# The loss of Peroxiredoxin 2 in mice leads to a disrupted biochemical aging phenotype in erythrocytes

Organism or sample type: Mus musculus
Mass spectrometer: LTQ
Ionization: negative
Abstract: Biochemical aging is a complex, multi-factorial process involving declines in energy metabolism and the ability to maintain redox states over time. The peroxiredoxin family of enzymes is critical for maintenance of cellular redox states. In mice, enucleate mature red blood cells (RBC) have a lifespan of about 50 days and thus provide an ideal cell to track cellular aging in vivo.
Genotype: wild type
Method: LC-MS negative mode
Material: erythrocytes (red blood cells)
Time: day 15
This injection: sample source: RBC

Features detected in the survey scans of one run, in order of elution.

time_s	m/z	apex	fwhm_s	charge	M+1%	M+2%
382	610.6	1.3e3	7	-	-	-
382	209.1	1.1e4	9	-	-	-
382	136.2	1.1e4	9	-	-	-
382	233.1	8.6e3	4	-	-	-
382	195.1	8.0e3	8	-	-	-
382	118.2	7.3e3	6	-	-	-
382	196.1	5.5e3	8	-	-	-
382	258.3	5.3e3	4	-	-	-
382	204.2	4.7e3	7	-	-	-
382	289.1	4.5e3	3	-	-	-
382	427.6	4.3e3	3	-	-	-
382	357.6	3.8e3	3	-	-	-
382	236.2	3.2e3	4	-	-	-
382	396.3	2.8e3	3	-	-	-
382	323.6	2.3e3	3	-	-	-
382	438.3	2.2e3	3	-	-	-
382	510.6	2.0e3	2	-	-	-
382	514.6	1.8e3	3	-	-	-
382	544.6	1.3e3	9	-	-	-
382	623.6	1.3e3	3	-	-	-
383	216.3	4.6e3	4	-	-	-
383	235.2	3.2e3	11	-	-	-
383	506.6	3.1e3	2	-	-	-
383	476.7	1.9e3	3	-	-	-
383	477.8	1.8e3	6	-	-	-
383	375.4	1.8e3	4	-	-	-
383	692.3	1.5e3	3	-	-	-
383	194.1	5.0e3	10	-	-	-
383	312.2	3.9e3	3	-	-	-
383	384.7	3.3e3	4	-	-	-
383	344.2	3.0e3	5	-	-	-
383	462.8	2.6e3	5	-	-	-
383	458.7	2.4e3	4	-	-	-
383	525.6	2.2e3	3	-	-	-
383	310.3	2.0e3	9	-	-	-
383	533.1	1.6e3	1	-	-	-
383	542.6	1.4e3	3	-	-	-
383	399.8	4.2e3	6	-	-	-
384	329.6	4.4e3	4	-	-	-
384	419.7	3.6e3	4	-	-	-
